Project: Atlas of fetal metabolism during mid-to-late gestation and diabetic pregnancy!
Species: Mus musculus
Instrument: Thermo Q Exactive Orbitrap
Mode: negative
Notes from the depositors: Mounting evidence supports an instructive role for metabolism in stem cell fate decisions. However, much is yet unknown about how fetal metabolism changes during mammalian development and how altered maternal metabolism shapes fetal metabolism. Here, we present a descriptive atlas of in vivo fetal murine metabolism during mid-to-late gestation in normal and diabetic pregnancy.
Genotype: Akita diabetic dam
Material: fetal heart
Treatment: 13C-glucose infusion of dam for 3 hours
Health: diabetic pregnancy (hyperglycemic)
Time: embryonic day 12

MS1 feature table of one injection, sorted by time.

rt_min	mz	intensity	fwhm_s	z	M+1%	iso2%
2.07	144.1012	1.1e5	33	-	-	-
2.07	215.1386	8.4e4	18	-	-	-
2.12	182.9539	1.2e5	30	-	-	-
2.12	161.1165	1.1e5	20	-	-	-
2.17	214.9864	1.7e5	21	-	-	-
2.17	242.0057	1.5e5	21	-	-	-
2.17	193.0161	1.0e5	18	-	-	-
2.17	237.0900	9.5e4	179	-	-	-
2.17	161.0803	8.2e4	68	-	-	-
2.17	445.1642	5.8e4	12	-	-	-
2.22	103.0747	2.3e5	24	-	-	-
2.22	171.1122	1.1e5	34	-	-	-
2.22	222.0158	7.8e4	21	-	-	-
2.22	74.9891	6.9e4	21	-	-	-
2.22	92.0199	6.3e4	12	-	-	-
2.26	569.2612	7.4e4	18	-	-	-
2.26	91.0383	5.0e4	21	-	-	-
2.32	221.0804	1.7e5	40	-	-	-
2.32	120.0198	1.6e5	25	-	-	-
2.32	170.0805	1.3e5	55	-	-	-
2.32	108.0200	1.2e5	34	-	-	-
2.32	301.0465	1.2e5	15	-	-	-
2.32	112.9594	6.9e4	24	-	-	-
2.32	296.0808	6.3e4	43	-	-	-
2.32	234.0425	6.0e4	43	-	-	-
2.37	118.0391	2.1e5	19	-	-	-
2.37	135.9433	1.3e5	259	-	-	-
2.37	139.0053	8.5e4	36	-	-	-
2.37	173.0437	6.0e4	106	-	-	-
2.42	241.0812	1.9e5	28	-	-	-
2.42	131.0330	1.0e5	59	-	-	-
2.42	377.1400	7.9e4	138	-	-	-
2.42	116.0700	5.4e4	62	-	-	-
2.42	91.2423	3.1e4	37	-	-	-
2.47	111.0071	1.1e5	16	-	-	-
2.47	206.1381	9.4e4	46	-	-	-
2.47	232.1173	5.4e4	44	-	-	-
2.47	76.0297	4.9e4	37	-	-	-
2.52	242.9812	1.7e5	41	-	-	-
2.52	99.0070	1.0e5	50	-	-	-
2.52	201.0922	7.4e4	49	-	-	-
2.52	79.9552	5.4e4	25	-	-	-
2.58	170.9952	1.9e5	163	-	-	-
2.58	168.0483	1.8e5	310	-	-	-
2.58	231.1335	5.7e4	19	-	-	-
2.63	206.0450	1.8e5	141	-	-	-
2.63	361.0439	1.4e5	56	-	-	-
2.63	122.9656	1.3e5	129	-	-	-
2.63	167.0460	6.4e4	44	-	-	-
2.63	253.0849	5.8e4	204	-	-	-
2.63	272.0173	5.2e4	31	-	-	-
2.63	184.9321	3.8e4	198	-	-	-
2.63	95.0233	3.1e4	16	-	-	-
2.68	176.0369	1.7e5	40	-	-	-
2.68	250.0353	1.6e5	144	-	-	-
2.68	147.0645	1.3e5	44	-	-	-
2.68	138.0543	1.2e5	44	-	-	-
2.68	112.9595	8.8e4	22	-	-	-
2.68	152.5329	6.9e4	79	-	-	-
2.68	205.0239	6.9e4	28	-	-	-
2.68	219.0859	6.7e4	41	-	-	-
2.68	174.1117	5.5e4	25	-	-	-
2.68	114.0668	5.4e4	47	-	-	-
2.68	214.1067	3.8e4	25	-	-	-
2.68	569.2608	3.5e4	25	-	-	-
2.73	151.0051	1.1e5	28	-	-	-
2.73	119.0233	8.7e4	31	-	-	-
2.73	137.0338	6.8e4	57	-	-	-
2.73	166.0126	6.3e4	19	-	-	-
2.73	127.0385	6.3e4	34	-	-	-
2.73	188.9377	5.6e4	114	-	-	-
2.73	182.9293	5.4e4	25	-	-	-
2.73	192.0318	5.3e4	31	-	-	-
2.73	167.0521	3.9e4	85	-	-	-
2.73	250.0739	3.4e4	37	-	-	-
2.79	143.0333	1.2e5	38	-	-	-
2.79	136.0137	1.2e5	28	-	-	-
2.79	151.0495	7.8e4	25	-	-	-
2.79	211.0360	6.8e4	41	-	-	-
2.79	187.1070	5.4e4	41	-	-	-
2.79	178.0247	4.8e4	19	-	-	-
2.79	290.0278	4.7e4	79	-	-	-
2.84	183.0282	8.5e4	19	-	-	-
2.84	168.0646	7.3e4	50	-	-	-
2.84	88.0468	7.2e4	47	-	-	-
2.84	151.0148	6.4e4	34	-	-	-
2.84	113.0338	4.2e4	31	-	-	-
2.84	210.0790	3.3e4	231	-	-	-
2.84	269.2107	3.0e4	69	-	-	-
2.84	213.1844	2.8e4	79	-	-	-
2.84	230.1465	2.6e4	22	-	-	-
2.89	171.0645	2.3e5	22	-	-	-
2.89	199.0594	1.9e5	19	-	-	-
2.89	155.0696	1.7e5	19	-	-	-
2.89	182.9538	1.1e5	38	-	-	-
2.89	154.0617	9.1e4	16	-	-	-
2.89	182.9462	5.3e4	34	-	-	-
2.89	182.9733	5.2e4	259	-	-	-
2.89	184.9508	4.3e4	37	-	-	-
2.89	186.1484	3.8e4	41	-	-	-
2.89	386.1799	2.8e4	91	-	-	-
2.89	279.2315	2.6e4	25	-	-	-
2.94	119.0698	1.5e5	31	-	-	-
2.94	182.9873	9.9e4	65	-	-	-
2.94	166.0496	7.3e4	41	-	-	-
2.94	191.0906	6.5e4	47	-	-	-
2.94	197.9615	5.3e4	25	-	-	-
2.94	185.1531	4.4e4	41	-	-	-
2.94	168.9978	3.6e4	25	-	-	-
2.94	843.5533	3.2e4	31	-	-	-
2.94	866.5512	3.0e4	25	-	-	-
2.94	153.9799	3.0e4	28	-	-	-
3.00	704.3892	9.1e4	22	1	37	-
3.00	325.1056	4.5e4	47	-	-	-
3.00	297.2417	4.2e4	44	-	-	-
3.00	449.1474	3.7e4	22	-	-	-
3.00	445.0760	3.4e4	31	-	-	-
3.00	201.0863	3.2e4	50	-	-	-
3.00	255.0866	2.8e4	38	-	-	-
3.00	226.2162	2.7e4	31	-	-	-
3.00	171.0280	2.4e4	28	-	-	-
3.00	220.0270	2.0e4	31	-	-	-
3.00	263.0424	2.0e4	22	-	-	-
3.05	114.0542	1.8e5	60	-	-	-
3.05	136.9974	1.6e5	19	-	-	-
3.05	204.0649	1.3e5	38	-	-	-
3.05	227.0656	1.2e5	34	-	-	-
3.05	436.1119	1.1e5	38	-	-	-
3.05	446.1754	9.9e4	31	1	26	-
3.05	438.1088	4.4e4	34	-	-	-
3.05	254.0787	3.9e4	41	-	-	-
3.05	182.0443	3.7e4	38	-	-	-
3.05	162.0664	3.4e4	57	-	-	-
3.05	290.0615	3.3e4	22	-	-	-
3.05	136.0385	3.2e4	31	-	-	-
3.05	228.9302	2.3e4	50	-	-	-
3.05	226.9523	2.2e4	69	-	-	-
3.05	243.0857	1.9e4	57	-	-	-
3.05	162.0213	1.7e4	22	-	-	-
3.10	207.0645	2.1e5	28	1	12	-
3.10	154.0127	7.6e4	35	-	-	-
3.10	136.9896	7.2e4	28	-	-	-
3.10	252.0862	4.6e4	44	-	-	-
3.10	182.9798	3.9e4	37	-	-	-
3.10	269.0782	3.2e4	60	-	-	-
3.10	353.1004	2.1e4	22	-	-	-
3.10	282.2504	2.1e4	19	-	-	-
3.10	218.0811	1.9e4	25	-	-	-
3.15	218.0931	4.2e4	41	-	-	-
3.15	456.2327	3.0e4	63	-	-	-
3.15	233.0753	2.7e4	13	-	-	-
3.15	556.3218	2.1e4	22	-	-	-
3.15	128.0700	2.0e4	44	-	-	-
3.15	132.9275	1.8e4	19	-	-	-
3.20	163.0698	8.2e4	44	-	-	-
3.20	228.0690	2.6e4	28	-	-	-
3.20	218.1874	2.4e4	28	-	-	-
3.20	328.2477	2.2e4	16	-	-	-
3.20	239.0151	2.2e4	38	-	-	-
3.20	215.0659	1.8e4	47	-	-	-
3.20	236.1721	1.6e4	41	-	-	-
3.25	163.0165	9.2e4	41	-	-	-
3.25	177.0751	7.7e4	72	-	-	-
3.25	139.0131	6.8e4	32	-	-	-
3.25	218.1352	4.7e4	47	-	-	-
3.25	218.1110	4.7e4	41	-	-	-
3.25	213.0105	4.4e4	53	-	-	-
3.25	142.9967	2.7e4	13	-	-	-
3.25	477.1745	2.7e4	38	-	-	-
3.25	479.1214	1.4e4	41	-	-	-
3.31	462.1891	1.5e5	109	-	-	-
3.31	121.0643	8.8e4	19	-	-	-
3.31	182.8957	6.4e4	19	-	-	-
3.31	259.0129	6.3e4	60	-	-	-
3.31	146.0803	4.8e4	51	-	-	-
3.31	451.1707	4.2e4	54	-	-	-
3.31	177.0390	2.7e4	99	-	-	-
3.31	86.0230	2.7e4	60	-	-	-
3.31	151.0107	2.6e4	25	-	-	-
3.31	184.8922	2.2e4	25	-	-	-
3.31	257.0765	1.9e4	19	-	-	-
3.31	242.1746	1.6e4	22	-	-	-
3.36	266.0881	2.0e5	41	1	13	-
3.36	198.0755	1.3e5	54	-	-	-
3.36	429.1886	1.2e5	54	1	16	-
3.36	90.0171	9.0e4	38	-	-	-
3.36	218.0908	5.6e4	47	-	-	-
3.36	218.0662	5.2e4	51	-	-	-
3.36	194.0477	4.4e4	57	-	-	-
3.36	145.0592	4.2e4	41	-	-	-
3.36	288.0700	4.1e4	38	-	-	-
3.36	344.1096	3.1e4	35	-	-	-
3.36	140.9764	2.3e4	82	-	-	-
3.36	350.0699	2.2e4	32	-	-	-
3.36	173.1166	1.5e4	28	-	-	-
3.36	241.1066	1.5e4	22	-	-	-
3.41	240.0838	2.4e5	54	-	-	-
3.41	198.0027	1.4e5	13	-	-	-
3.41	485.1972	9.0e4	32	1	25	-
3.41	459.1935	3.6e4	44	-	-	-
3.41	400.0520	2.5e4	47	-	-	-
3.41	256.0577	2.1e4	48	-	-	-
3.41	200.1471	1.5e4	19	-	-	-
3.41	115.0577	1.5e4	35	-	-	-
3.41	189.0323	1.4e4	41	-	-	-
3.41	132.0559	1.2e4	29	-	-	-
3.46	153.0175	1.6e5	29	-	-	-
3.46	132.0107	1.1e5	44	-	-	-
3.46	182.9911	9.6e4	53	-	-	-
3.46	262.0657	7.1e4	57	-	-	-
3.46	218.1397	3.8e4	41	-	-	-
3.46	185.0106	2.8e4	29	-	-	-
3.46	309.0938	2.6e4	38	-	-	-
3.46	165.0287	2.2e4	28	-	-	-
3.46	165.0541	2.0e4	41	-	-	-
3.46	218.0587	1.6e4	29	-	-	-
3.52	124.9991	2.0e5	41	-	-	-
3.52	281.0974	9.3e4	63	-	-	-
3.52	220.1058	6.5e4	54	-	-	-
3.52	144.0284	4.4e4	51	-	-	-
3.52	322.0754	4.2e4	51	-	-	-
3.52	392.0664	3.4e4	50	-	-	-
3.52	218.1160	1.8e4	26	-	-	-
3.52	221.0288	1.7e4	25	-	-	-
3.52	275.0676	1.6e4	13	-	-	-
3.52	132.9653	1.4e4	38	-	-	-
3.52	504.2184	1.3e4	26	-	-	-
3.57	164.0006	2.0e5	32	-	-	-
3.57	110.9740	1.3e5	22	-	-	-
3.57	189.0023	1.2e5	35	-	-	-
3.57	182.9556	1.1e5	54	-	-	-
3.57	103.0251	4.7e4	35	-	-	-
3.57	161.0073	4.4e4	29	-	-	-
3.57	400.1354	3.7e4	35	-	-	-
3.57	103.0341	3.1e4	25	-	-	-
3.57	361.1598	2.9e4	32	-	-	-
3.57	241.0872	2.3e4	54	-	-	-
3.57	210.9845	2.3e4	22	-	-	-
3.57	256.0924	1.9e4	26	-	-	-
3.57	408.1122	1.9e4	16	-	-	-
3.57	109.0390	1.8e4	29	-	-	-
3.57	133.0592	1.7e4	29	-	-	-
3.57	409.1805	1.7e4	19	-	-	-
3.57	214.9866	1.6e4	26	-	-	-
3.57	220.9347	1.6e4	35	-	-	-
3.63	157.0488	2.2e5	16	-	-	-
3.63	215.1272	1.6e5	76	-	-	-
3.63	117.0176	1.5e5	54	-	-	-
3.63	103.0490	6.0e4	16	-	-	-
3.63	385.1267	5.8e4	25	-	-	-
3.63	193.0804	5.1e4	45	-	-	-
3.63	180.0398	3.5e4	48	-	-	-
3.63	184.9526	3.2e4	32	-	-	-
3.63	197.0569	2.4e4	38	-	-	-
3.63	517.2139	2.4e4	35	-	-	-
3.63	400.0897	2.3e4	29	-	-	-
3.63	377.1038	2.1e4	32	-	-	-
3.63	203.1021	2.0e4	22	-	-	-
3.68	190.0703	2.5e5	48	1	13	-
3.68	181.0255	1.8e5	54	-	-	-
3.68	115.0019	1.1e5	73	-	-	-
3.68	227.0909	5.7e4	19	-	-	-
3.68	88.0387	5.6e4	66	-	-	-
3.68	402.1511	3.6e4	25	-	-	-
3.68	72.9915	3.1e4	48	-	-	-
3.68	155.0332	1.6e4	44	-	-	-
3.68	148.0057	1.6e4	13	-	-	-
3.68	170.0191	1.5e4	16	-	-	-
3.68	326.1228	1.5e4	22	-	-	-
3.73	182.9541	1.2e5	101	-	-	-
3.73	175.0595	9.1e4	32	-	-	-
3.73	179.0098	7.2e4	41	-	-	-
3.73	100.0023	4.4e4	32	-	-	-
3.73	184.9510	4.0e4	83	-	-	-
3.73	256.1541	2.9e4	13	-	-	-
3.73	379.1700	2.6e4	22	-	-	-
3.73	166.0453	2.3e4	35	-	-	-
3.78	216.0861	7.5e4	51	-	-	-
3.78	397.1264	2.8e4	19	-	-	-
3.78	187.9983	2.8e4	35	-	-	-
3.78	103.0429	2.5e4	16	-	-	-
3.78	202.0707	2.4e4	48	-	-	-
3.78	320.0862	2.4e4	51	-	-	-
3.78	179.0573	2.4e4	32	-	-	-
3.84	103.0419	6.8e4	38	-	-	-
3.84	103.0276	6.2e4	44	-	-	-
3.84	199.0370	3.6e4	35	-	-	-
3.84	503.2161	3.1e4	70	-	-	-
3.84	198.9526	3.0e4	98	-	-	-
3.84	184.9891	2.9e4	60	-	-	-
3.84	251.0771	2.5e4	38	-	-	-
3.84	107.0485	2.3e4	76	-	-	-
3.84	240.1420	2.1e4	54	-	-	-
3.84	203.0309	1.7e4	25	-	-	-
3.89	112.0498	1.1e5	35	-	-	-
3.89	199.9979	7.6e4	28	-	-	-
3.89	84.9496	6.7e4	22	-	-	-
3.89	116.9267	6.1e4	51	-	-	-
3.89	79.9553	6.1e4	120	-	-	-
3.89	302.0634	5.8e4	19	-	-	-
3.89	292.1387	4.8e4	38	-	-	-
3.89	182.9974	4.7e4	29	-	-	-
3.89	103.0528	3.7e4	22	-	-	-
3.89	389.1035	3.5e4	28	-	-	-
3.89	235.0708	3.5e4	19	-	-	-
3.89	177.9900	2.6e4	32	-	-	-
3.89	313.0709	2.1e4	16	-	-	-
3.89	74.0230	2.0e4	38	-	-	-
3.89	132.9277	1.6e4	32	-	-	-
3.94	89.0001	2.5e5	13	-	-	-
3.94	82.9524	1.8e5	22	-	-	-
3.94	90.0348	9.1e4	13	-	-	-
3.94	460.1734	6.0e4	48	-	-	-
3.94	107.0592	5.3e4	44	-	-	-
3.94	147.0430	4.8e4	13	-	-	-
3.94	179.0157	2.7e4	32	-	-	-
3.94	180.0650	2.5e4	76	-	-	-
3.94	289.1390	1.7e4	28	-	-	-
3.99	327.0218	2.3e5	22	1	19	32
3.99	201.0559	1.4e5	22	1	23	-
3.99	193.0489	1.4e5	45	-	-	-
3.99	189.0539	1.2e5	29	-	-	-
3.99	121.0429	8.5e4	28	-	-	-
3.99	184.9662	8.4e4	82	-	-	-
3.99	410.0851	8.3e4	22	1	43	-
3.99	103.0500	7.7e4	35	-	-	-
3.99	200.0595	4.0e4	19	-	-	-
3.99	184.9862	3.8e4	61	-	-	-
3.99	178.0423	3.1e4	22	-	-	-
3.99	234.0967	2.2e4	29	-	-	-
3.99	361.1486	1.7e4	19	-	-	-
4.05	422.0851	1.9e5	25	1	20	-
4.05	408.1390	1.6e5	25	1	30	-
4.05	133.0487	7.0e4	32	-	-	-
4.05	92.0270	6.1e4	35	-	-	-
4.05	454.1475	5.9e4	29	-	-	-
4.05	427.1101	5.2e4	25	-	-	-
4.05	288.9844	4.4e4	29	-	-	-
4.05	150.0212	4.0e4	38	-	-	-
4.05	296.0983	3.7e4	51	-	-	-
4.05	440.0952	3.6e4	22	-	-	-
4.05	85.0027	3.3e4	290	-	-	-
4.05	93.0337	3.2e4	16	-	-	-
4.05	152.0699	3.2e4	167	-	-	-
4.05	263.0927	3.1e4	26	-	-	-
4.05	305.0349	2.9e4	26	-	-	-
4.05	239.9909	2.5e4	25	-	-	-
4.05	476.1287	2.4e4	22	-	-	-
4.05	164.0460	2.2e4	13	-	-	-
4.05	183.1009	1.9e4	76	-	-	-
4.05	341.0776	1.9e4	16	-	-	-
4.05	206.9482	1.5e4	51	-	-	-
4.10	92.0357	2.0e5	32	1	9	68
4.10	90.0164	1.4e5	25	-	-	-
4.10	112.0215	1.1e5	35	-	-	-
4.10	404.1287	8.4e4	25	-	-	-
4.10	462.1703	7.6e4	25	-	-	-
4.10	92.0366	7.5e4	32	-	-	-
4.10	350.1073	6.2e4	41	-	-	-
4.10	382.0512	6.0e4	38	-	-	-
4.10	301.1389	4.8e4	61	-	-	-
4.10	425.0944	4.7e4	19	-	-	-
4.10	179.0542	3.7e4	32	-	-	-
4.10	126.0291	3.4e4	26	-	-	-
4.10	305.0862	2.8e4	22	-	-	-
4.10	180.0319	2.5e4	41	-	-	-
4.10	215.0545	2.4e4	117	-	-	-
4.10	120.0437	2.4e4	61	-	-	-
4.10	158.0442	1.9e4	29	-	-	-
4.15	162.0212	2.0e5	35	-	-	-
4.15	233.0822	1.9e5	26	1	23	-
4.15	89.0183	1.5e5	32	-	-	-
4.15	137.0226	1.3e5	29	-	-	-
4.15	245.0764	1.2e5	32	-	-	-
4.15	71.0122	1.1e5	70	-	-	-
4.15	239.0384	1.0e5	26	-	-	-
4.15	265.0428	8.3e4	29	-	-	-
4.15	406.0902	5.6e4	26	-	-	-
4.15	359.1227	5.2e4	44	-	-	-
4.15	232.0858	4.5e4	22	-	-	-
4.15	223.0378	4.0e4	29	-	-	-
4.15	236.0921	3.7e4	22	-	-	-
4.15	135.0822	2.2e4	16	-	-	-
4.15	414.1691	1.7e4	16	-	-	-
4.21	172.0598	2.1e5	35	-	-	-
4.21	92.0429	1.9e5	19	-	-	-
4.21	221.0106	1.2e5	35	1	25	-
4.21	90.0362	9.2e4	26	-	-	-
4.21	90.0289	8.4e4	22	-	-	-
4.21	224.0207	7.9e4	26	-	-	-
4.21	279.0375	7.7e4	32	-	-	-
4.21	328.0436	6.7e4	38	-	-	-
4.21	155.0329	6.3e4	12	-	-	-
4.21	279.1241	6.1e4	22	-	-	-
4.21	89.0093	5.8e4	35	-	-	-
4.21	204.0497	4.4e4	32	-	-	-
4.21	178.0242	3.8e4	41	-	-	-
4.21	174.0390	3.7e4	16	-	-	-
4.21	121.0141	3.6e4	26	-	-	-
4.21	347.1094	3.5e4	39	-	-	-
